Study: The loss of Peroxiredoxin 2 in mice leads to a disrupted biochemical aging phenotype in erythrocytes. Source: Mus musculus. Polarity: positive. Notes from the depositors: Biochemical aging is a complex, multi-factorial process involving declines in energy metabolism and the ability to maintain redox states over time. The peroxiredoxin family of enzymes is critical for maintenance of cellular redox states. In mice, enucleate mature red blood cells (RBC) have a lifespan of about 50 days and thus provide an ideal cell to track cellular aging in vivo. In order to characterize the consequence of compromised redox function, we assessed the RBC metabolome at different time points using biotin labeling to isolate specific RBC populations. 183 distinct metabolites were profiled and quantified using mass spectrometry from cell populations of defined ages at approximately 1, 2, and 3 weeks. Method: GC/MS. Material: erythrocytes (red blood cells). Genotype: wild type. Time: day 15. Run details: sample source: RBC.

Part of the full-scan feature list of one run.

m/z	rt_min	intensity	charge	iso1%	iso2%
263.1	3.71	1.8e6	1	24	-
133.0	3.71	1.4e6	1	17	7
175.0	3.71	1.2e6	1	16	-
205.1	3.71	1.2e6	-	-	-
147.1	3.71	1.1e6	-	-	-
219.3	3.71	7.8e5	-	-	-
189.1	3.71	7.4e5	-	-	-
262.2	3.71	5.2e5	-	-	-
59.1	3.71	4.9e5	-	-	-
131.1	3.71	4.9e5	-	-	-
206.2	3.71	4.2e5	-	-	-
219.9	3.71	4.1e5	-	-	-
115.0	3.71	3.3e5	-	-	-
71.2	3.71	3.1e5	-	-	-
220.3	3.72	1.5e6	-	-	-
86.1	3.88	1.3e6	1	9	-
69.0	3.88	6.0e5	-	-	-
183.1	3.88	4.5e5	-	-	-
85.2	3.88	3.3e5	-	-	-
58.1	3.88	5.0e6	1	6	1
72.1	3.88	1.8e6	-	-	-
115.1	3.88	1.4e6	1	9	-
56.1	3.88	5.7e5	-	-	-
57.1	3.88	4.7e5	-	-	-
100.1	3.88	3.9e5	-	-	-
71.2	3.88	3.5e5	-	-	-
75.0	3.96	9.8e5	-	-	-
128.9	3.96	3.8e5	-	-	-
72.1	4.08	1.4e6	-	-	-
73.0	4.08	1.9e7	1	9	5
147.1	4.08	1.1e7	-	-	-
174.0	4.08	3.1e6	1	19	8
262.1	4.08	2.8e6	1	28	17
151.1	4.08	2.7e6	1	13	7
77.0	4.08	2.4e6	1	9	6
148.1	4.08	2.3e6	-	-	-
100.0	4.08	1.5e6	1	10	9
131.0	4.08	1.1e6	1	14	-
149.1	4.08	1.0e6	-	-	-
266.2	4.08	9.9e5	-	-	-
221.1	4.08	7.5e5	1	23	-
133.1	4.08	6.0e5	-	-	-
76.2	4.08	5.8e5	-	-	-
158.1	4.08	5.7e5	-	-	-
59.1	4.08	5.3e5	1	9	14
168.1	4.08	5.1e5	-	-	-
150.1	4.08	4.7e5	-	-	-
224.1	4.08	3.9e5	-	-	-
116.9	4.08	3.8e5	-	-	-
267.1	4.08	3.2e5	-	-	-
115.0	4.08	3.1e5	-	-	-
144.9	4.08	3.0e5	-	-	-
146.0	4.08	7.7e5	-	-	-
207.1	4.15	1.3e6	1	21	10
86.1	4.22	9.8e5	1	14	-
130.1	4.34	2.1e6	-	-	-
174.1	4.34	2.0e6	1	17	6
173.4	4.34	4.6e5	-	-	-
100.1	4.34	3.4e5	-	-	-
145.9	4.36	2.0e6	-	-	-
115.8	4.36	1.0e6	-	-	-
189.2	4.36	7.0e5	-	-	-
193.1	4.36	5.1e5	1	18	-
73.0	4.36	4.4e7	1	9	12
147.1	4.36	3.5e7	1	14	7
117.0	4.36	2.8e7	1	9	4
191.2	4.36	6.0e6	-	-	-
190.2	4.36	4.9e6	-	-	-
66.1	4.36	3.9e6	-	-	-
72.0	4.36	3.7e6	-	-	-
133.1	4.36	2.4e6	1	17	6
59.1	4.36	2.2e6	1	11	22
131.1	4.36	1.6e6	-	-	-
192.2	4.36	1.5e6	-	-	-
219.2	4.36	1.4e6	1	19	12
88.1	4.36	1.4e6	-	-	-
145.0	4.36	1.2e6	-	-	-
55.1	4.36	1.0e6	-	-	-
58.1	4.36	1.0e6	-	-	-
71.1	4.36	7.8e5	-	-	-
115.0	4.36	7.5e5	-	-	-
87.1	4.36	6.1e5	-	-	-
101.1	4.36	6.1e5	-	-	-
67.0	4.36	5.5e5	-	-	-
102.0	4.36	5.2e5	-	-	-
52.1	4.36	5.0e5	-	-	-
188.2	4.36	4.8e5	-	-	-
132.2	4.36	4.6e5	-	-	-
129.1	4.36	4.1e5	-	-	-
57.1	4.36	3.9e5	-	-	-
70.1	4.36	3.1e5	-	-	-
221.1	4.42	9.1e5	1	25	12
73.0	4.46	4.5e6	-	-	-
147.2	4.46	1.2e6	-	-	-
103.1	4.46	7.5e5	1	11	12
192.1	4.46	5.8e5	-	-	-
72.2	4.47	4.8e5	-	-	-
225.1	4.47	3.9e5	1	22	13
75.0	4.50	6.9e5	-	-	-
160.2	4.50	3.6e5	1	19	-
143.2	4.69	3.0e6	1	14	5
75.0	4.69	1.1e6	-	-	-
70.1	4.69	6.9e5	-	-	-
188.2	4.69	6.4e5	1	17	-
203.2	4.69	5.0e5	1	14	15
56.1	4.69	4.5e5	-	-	-
142.3	4.69	4.1e5	-	-	-
119.5	4.72	3.6e5	-	-	-
84.2	4.72	1.3e6	-	-	-
86.1	4.73	6.0e7	1	6	-
73.0	4.73	2.4e7	1	10	7
85.1	4.73	8.2e6	-	-	-
77.0	4.73	7.8e6	1	12	4
198.1	4.73	6.7e6	1	16	4
58.1	4.73	4.9e6	-	-	-
56.1	4.73	4.6e6	-	-	-
72.1	4.73	4.4e6	-	-	-
57.1	4.73	3.0e6	-	-	-
70.1	4.73	2.5e6	-	-	-
127.1	4.73	2.0e6	1	8	4
120.0	4.73	1.7e6	1	12	5
76.1	4.73	1.2e6	-	-	-
130.1	4.73	1.2e6	-	-	-
71.1	4.73	1.1e6	-	-	-
69.1	4.73	1.1e6	-	-	-
170.0	4.73	1.0e6	1	12	6
197.3	4.73	8.9e5	-	-	-
59.1	4.73	7.7e5	-	-	-
255.2	4.73	6.6e5	1	16	7
55.1	4.73	5.8e5	-	-	-
83.6	4.73	4.9e5	-	-	-
113.1	4.73	4.0e5	-	-	-
54.1	4.73	3.7e5	-	-	-
143.1	4.73	3.7e5	-	-	-
63.1	4.73	3.6e5	-	-	-
83.0	4.73	3.6e5	-	-	-
115.0	4.74	4.9e5	-	-	-
116.1	4.75	1.1e7	1	10	3
147.1	4.75	2.5e6	1	12	-
190.3	4.75	4.5e5	-	-	-
103.0	4.75	3.0e5	-	-	-
190.1	4.75	4.3e5	-	-	-
100.1	4.75	3.1e5	-	-	-
170.2	4.77	5.1e5	-	-	-
75.0	4.85	1.4e6	-	-	-
82.1	4.85	1.1e6	-	-	-
55.1	4.85	1.0e6	-	-	-
67.1	4.85	1.0e6	1	8	-
81.1	4.85	8.6e5	-	-	-
59.1	4.85	4.6e5	-	-	-
83.2	4.85	4.4e5	-	-	-
72.2	4.88	5.1e5	-	-	-
143.1	4.89	2.2e6	1	17	6
70.0	4.89	4.6e5	-	-	-
188.2	4.89	4.1e5	1	22	10
142.5	4.89	3.3e5	-	-	-
204.2	4.91	3.2e5	1	24	-
73.0	4.92	3.9e6	1	11	-
102.1	4.92	3.5e6	1	14	5
147.1	4.92	2.2e6	1	18	8
101.2	4.92	4.1e5	-	-	-
188.2	5.01	5.0e5	-	-	-
174.2	5.01	3.8e5	1	11	-
71.9	5.01	3.3e5	-	-	-
130.1	5.01	7.8e5	-	-	-
72.5	5.03	8.1e5	-	-	-
147.1	5.11	1.1e6	1	15	9
191.1	5.13	6.1e5	-	-	-
147.1	5.31	1.3e6	-	-	-
91.1	5.32	3.9e6	-	-	-
92.1	5.32	2.3e6	1	9	-
148.2	5.32	1.4e6	1	17	2
77.0	5.32	4.9e5	-	-	-
65.1	5.32	3.7e5	-	-	-
77.9	5.32	3.3e5	-	-	-
90.1	5.32	3.4e5	-	-	-
105.1	5.32	3.3e5	-	-	-
188.1	5.37	3.3e5	-	-	-
241.1	5.39	4.7e5	1	25	10
73.0	5.42	6.5e6	1	8	9
221.1	5.42	2.0e6	1	26	13
147.1	5.42	1.5e6	1	19	13
248.1	5.42	6.2e5	-	-	-
336.2	5.42	4.9e5	1	26	13
261.2	5.42	3.4e5	-	-	-
151.0	5.42	3.3e5	-	-	-
171.1	5.42	3.1e5	-	-	-
225.1	5.42	7.2e5	1	16	10
146.2	5.42	3.2e5	-	-	-
126.0	5.45	1.5e6	1	11	-
99.1	5.45	5.6e5	-	-	-
70.1	5.45	5.2e5	-	-	-
84.1	5.45	5.0e5	-	-	-
126.2	5.45	1.6e6	1	11	-
71.1	5.45	9.2e5	-	-	-
56.1	5.45	6.3e5	-	-	-
225.1	5.56	1.4e6	1	22	14
207.1	5.56	8.4e5	1	21	26
222.2	5.56	6.8e5	-	-	-
73.0	5.56	5.0e6	1	10	-
221.1	5.56	2.4e6	-	-	-
147.1	5.56	1.2e6	1	20	9
248.1	5.56	6.9e5	-	-	-
77.0	5.56	5.8e5	-	-	-
72.1	5.56	5.2e5	-	-	-
220.2	5.56	3.5e5	-	-	-
73.0	5.63	7.6e6	1	10	8
147.1	5.63	3.3e6	1	13	11
192.2	5.63	8.8e5	-	-	-
151.0	5.63	8.2e5	1	16	9
174.1	5.63	6.8e5	-	-	-
77.0	5.63	6.5e5	1	13	8
103.1	5.63	6.2e5	1	13	8
72.0	5.63	5.3e5	-	-	-
133.0	5.63	3.9e5	1	15	20
131.0	5.63	3.3e5	-	-	-
100.1	5.70	1.1e6	1	10	-
147.3	5.70	4.1e5	-	-	-
211.1	5.79	4.8e5	1	19	8
174.1	5.81	7.4e5	1	10	5
147.1	5.99	1.7e6	1	18	9
189.1	5.99	7.2e5	1	15	22
171.1	5.99	3.5e5	-	-	-
170.1	6.14	5.5e5	1	16	9
295.7	6.18	2.1e6	-	-	-
312.9	6.18	2.0e6	-	-	-
294.9	6.18	1.0e6	-	-	-
281.1	6.18	4.1e5	-	-	-
299.0	6.19	1.9e8	1	24	13
314.1	6.19	2.4e7	1	25	12
297.0	6.19	8.7e6	-	-	-
72.1	6.19	5.1e6	-	-	-
192.1	6.19	2.0e6	-	-	-
227.1	6.19	1.4e6	1	17	7
210.1	6.19	1.2e6	-	-	-
282.2	6.19	9.7e5	-	-	-
311.7	6.19	7.0e5	-	-	-
224.1	6.19	6.8e5	-	-	-
179.0	6.19	6.6e5	-	-	-
267.1	6.19	6.5e5	1	29	-
57.1	6.19	6.4e5	-	-	-
116.1	6.19	6.1e5	-	-	-
292.8	6.19	6.1e5	-	-	-
118.1	6.19	5.4e5	-	-	-
145.2	6.19	5.1e5	-	-	-
130.2	6.19	5.0e5	-	-	-
222.2	6.19	4.9e5	-	-	-
253.0	6.19	4.6e5	-	-	-
291.7	6.19	3.9e5	-	-	-
178.1	6.19	3.7e5	-	-	-
65.0	6.19	3.4e5	-	-	-
180.1	6.19	3.4e5	-	-	-
255.1	6.19	3.4e5	-	-	-
310.6	6.19	3.2e5	-	-	-
197.0	6.19	3.2e5	1	11	-
73.0	6.19	7.4e7	1	9	6
133.0	6.19	1.4e7	1	16	-
283.1	6.19	1.1e7	1	22	14
211.0	6.19	1.0e7	1	13	8
207.1	6.19	1.0e7	1	21	20
147.1	6.19	7.4e6	1	14	10
193.0	6.19	6.8e6	1	22	25
191.0	6.19	6.5e6	-	-	-
225.1	6.19	4.5e6	1	23	-
135.0	6.19	4.1e6	1	13	-
91.1	6.19	3.9e6	-	-	-
296.1	6.19	3.8e6	-	-	-
92.1	6.19	3.0e6	1	8	1
131.1	6.19	2.4e6	-	-	-
205.1	6.19	2.3e6	-	-	-
59.1	6.19	2.3e6	-	-	-
189.0	6.19	2.3e6	-	-	-
115.0	6.19	2.1e6	-	-	-
77.0	6.19	2.0e6	-	-	-
71.2	6.19	1.8e6	-	-	-
119.0	6.19	1.7e6	-	-	-
181.0	6.19	1.7e6	1	20	-
206.2	6.19	1.6e6	-	-	-
221.1	6.19	1.4e6	-	-	-
162.1	6.19	1.3e6	-	-	-
151.0	6.19	1.3e6	1	15	19
103.0	6.19	1.3e6	-	-	-
137.0	6.19	1.2e6	1	11	10
269.1	6.19	1.2e6	1	23	9
117.0	6.19	1.2e6	-	-	-
132.1	6.19	1.1e6	-	-	-
121.0	6.19	1.1e6	1	10	-
190.1	6.19	1.1e6	-	-	-
105.0	6.19	9.1e5	-	-	-
165.0	6.19	7.8e5	-	-	-
177.0	6.19	7.3e5	-	-	-
167.0	6.19	6.2e5	1	13	18
120.2	6.19	6.0e5	-	-	-
311.1	6.19	5.6e5	-	-	-
136.0	6.19	5.5e5	-	-	-
163.1	6.19	5.4e5	-	-	-
223.2	6.19	5.4e5	-	-	-
183.0	6.19	5.4e5	1	10	14
58.1	6.19	5.3e5	-	-	-
61.1	6.19	5.3e5	1	8	-
292.1	6.19	5.0e5	-	-	-
104.0	6.19	4.4e5	-	-	-
122.9	6.19	4.3e5	1	9	-
89.1	6.19	4.3e5	-	-	-
188.1	6.19	3.7e5	-	-	-
55.1	6.19	3.7e5	-	-	-
85.1	6.19	3.5e5	-	-	-
60.2	6.19	3.3e5	-	-	-
79.0	6.19	3.2e5	-	-	-
107.0	6.19	3.2e5	-	-	-
89.7	6.19	3.1e5	-	-	-
176.2	6.19	3.1e5	-	-	-
296.6	6.19	3.4e6	-	-	-
90.3	6.19	4.4e5	-	-	-
78.1	6.19	3.7e5	-	-	-
70.1	6.21	9.5e5	-	-	-
160.1	6.21	3.8e5	-	-	-
128.2	6.22	3.1e5	-	-	-
170.2	6.23	4.7e5	1	21	9
72.4	6.40	4.0e5	-	-	-
73.1	6.41	1.9e6	1	10	-
142.1	6.43	2.1e6	1	10	6
73.0	6.75	3.2e6	1	10	-
207.1	6.75	1.9e6	-	-	-
72.3	6.75	4.6e5	-	-	-
209.1	6.75	3.4e5	1	16	23
206.5	6.77	4.3e5	-	-	-
208.1	6.77	4.2e5	-	-	-
75.0	6.77	3.8e5	-	-	-
144.2	6.78	3.7e5	-	-	-
188.2	6.90	4.0e5	-	-	-
73.0	6.90	3.7e6	1	11	21
204.2	6.90	3.1e6	1	19	10
218.2	6.90	2.2e6	1	19	5
147.1	6.90	9.0e5	1	15	10
100.1	6.90	5.1e5	1	11	10
256.1	6.91	6.0e5	1	25	15
72.1	6.91	3.6e5	-	-	-
241.1	6.91	3.6e6	1	21	10
240.1	6.91	4.6e5	-	-	-
113.2	6.91	4.4e5	-	-	-
255.2	6.91	3.1e5	-	-	-
72.1	7.03	5.4e5	-	-	-
216.2	7.03	3.9e5	-	-	-
75.0	7.03	3.5e5	-	-	-
112.0	7.09	4.4e5	-	-	-
218.2	7.10	6.1e5	-	-	-
219.2	7.10	5.4e5	1	21	22
117.1	7.10	3.3e5	1	14	-
126.0	7.40	2.3e6	1	16	1
126.2	7.41	2.9e6	1	12	1
72.1	7.74	3.6e5	-	-	-
91.1	7.83	4.3e6	-	-	-
92.1	7.83	4.1e6	1	10	-
281.1	7.83	1.1e6	1	29	16
190.2	7.83	9.8e5	1	22	12
147.1	7.83	8.9e5	-	-	-
57.1	7.83	6.8e5	1	8	-
105.1	7.83	3.7e5	-	-	-
77.0	7.83	3.7e5	-	-	-
133.0	7.83	3.5e5	1	18	10
78.0	7.83	3.4e5	-	-	-
73.0	7.83	2.3e6	1	12	-
65.1	7.83	3.7e5	-	-	-
147.1	7.88	7.1e5	-	-	-
73.0	7.88	1.9e6	1	9	-
146.6	7.88	4.2e5	-	-	-
72.1	8.07	3.5e5	-	-	-
196.2	8.07	1.0e7	1	16	5
73.0	8.07	5.3e6	1	9	9
77.0	8.07	6.8e5	-	-	-
194.1	8.07	4.3e5	-	-	-
194.9	8.07	5.2e5	-	-	-
195.2	8.08	7.0e5	-	-	-
232.2	8.12	6.0e5	1	20	8
72.4	8.14	5.1e5	-	-	-
156.1	8.15	6.1e6	1	12	5
230.2	8.15	4.9e5	-	-	-
258.2	8.15	3.3e5	1	25	14
73.0	8.15	4.0e6	1	12	14
147.1	8.15	1.1e6	-	-	-
155.2	8.15	8.9e5	-	-	-
73.1	8.38	8.7e5	1	10	-
115.1	8.38	4.9e5	1	14	13
73.1	8.76	8.3e5	-	-	-
142.2	8.79	7.7e5	1	18	12
70.1	8.79	4.1e5	-	-	-
73.0	8.82	2.2e6	-	-	-
246.2	8.82	2.1e6	1	24	14
147.1	8.82	7.6e5	1	16	23
128.1	8.82	7.0e5	-	-	-
75.0	8.82	6.5e5	-	-	-
156.1	8.82	3.1e5	1	20	18
245.4	8.82	3.1e5	-	-	-
451.1	9.08	8.8e5	-	-	-
73.0	9.08	8.0e5	-	-	-
91.1	9.29	3.1e6	-	-	-
92.1	9.29	3.1e6	1	12	1
218.3	9.29	8.9e5	1	21	-
90.2	9.29	3.5e5	-	-	-
